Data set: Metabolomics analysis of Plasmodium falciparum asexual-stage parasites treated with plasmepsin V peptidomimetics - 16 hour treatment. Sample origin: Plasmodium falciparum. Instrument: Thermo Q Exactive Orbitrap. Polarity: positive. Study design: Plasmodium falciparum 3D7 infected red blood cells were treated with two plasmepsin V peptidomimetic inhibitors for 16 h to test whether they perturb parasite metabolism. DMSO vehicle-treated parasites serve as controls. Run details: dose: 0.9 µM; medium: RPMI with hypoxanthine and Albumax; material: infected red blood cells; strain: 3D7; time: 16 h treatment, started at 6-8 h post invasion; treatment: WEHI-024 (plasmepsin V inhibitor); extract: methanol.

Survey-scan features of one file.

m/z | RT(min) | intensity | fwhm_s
234.077 | 3.55 | 5.5e5 | 18
878.488 | 3.59 | 6.7e5 | 14
838.554 | 3.61 | 2.8e6 | 12
840.571 | 3.61 | 1.8e6 | 12
858.522 | 3.61 | 1.3e6 | 13
792.567 | 3.61 | 5.7e5 | 15
766.555 | 3.61 | 5.4e5 | 6
714.505 | 3.61 | 4.8e5 | 13
834.524 | 3.63 | 4.6e6 | 13
856.505 | 3.63 | 1.4e6 | 14
880.503 | 3.63 | 5.5e5 | 13
692.520 | 3.63 | 5.4e5 | 11
862.553 | 3.63 | 3.9e5 | 13
812.542 | 3.64 | 1.3e7 | 12
836.540 | 3.64 | 5.2e6 | 12
860.536 | 3.64 | 7.1e5 | 13
90.282 | 3.64 | 6.9e5 | 12
690.505 | 3.64 | 6.6e5 | 11
784.509 | 3.64 | 4.1e5 | 10
909.544 | 3.64 | 3.3e5 | 12
577.516 | 3.64 | 3.2e5 | 12
790.556 | 3.66 | 2.1e6 | 13
810.525 | 3.66 | 1.3e6 | 12
788.539 | 3.66 | 9.7e5 | 13
904.588 | 3.66 | 6.8e5 | 11
859.526 | 3.66 | 6.7e5 | 13
832.508 | 3.66 | 5.6e5 | 11
762.521 | 3.66 | 3.6e5 | 15
90.394 | 3.66 | 3.4e5 | 12
794.585 | 3.66 | 3.3e5 | 10
879.491 | 3.67 | 3.3e5 | 14
743.536 | 3.69 | 4.6e5 | 20
786.523 | 3.69 | 3.2e5 | 10
636.554 | 3.70 | 8.9e5 | 8
640.584 | 3.70 | 7.2e5 | 9
660.554 | 3.70 | 6.9e5 | 8
774.538 | 3.70 | 5.1e5 | 12
658.539 | 3.70 | 3.4e5 | 7
934.784 | 3.70 | 3.2e5 | 5
686.569 | 3.70 | 3.1e5 | 5
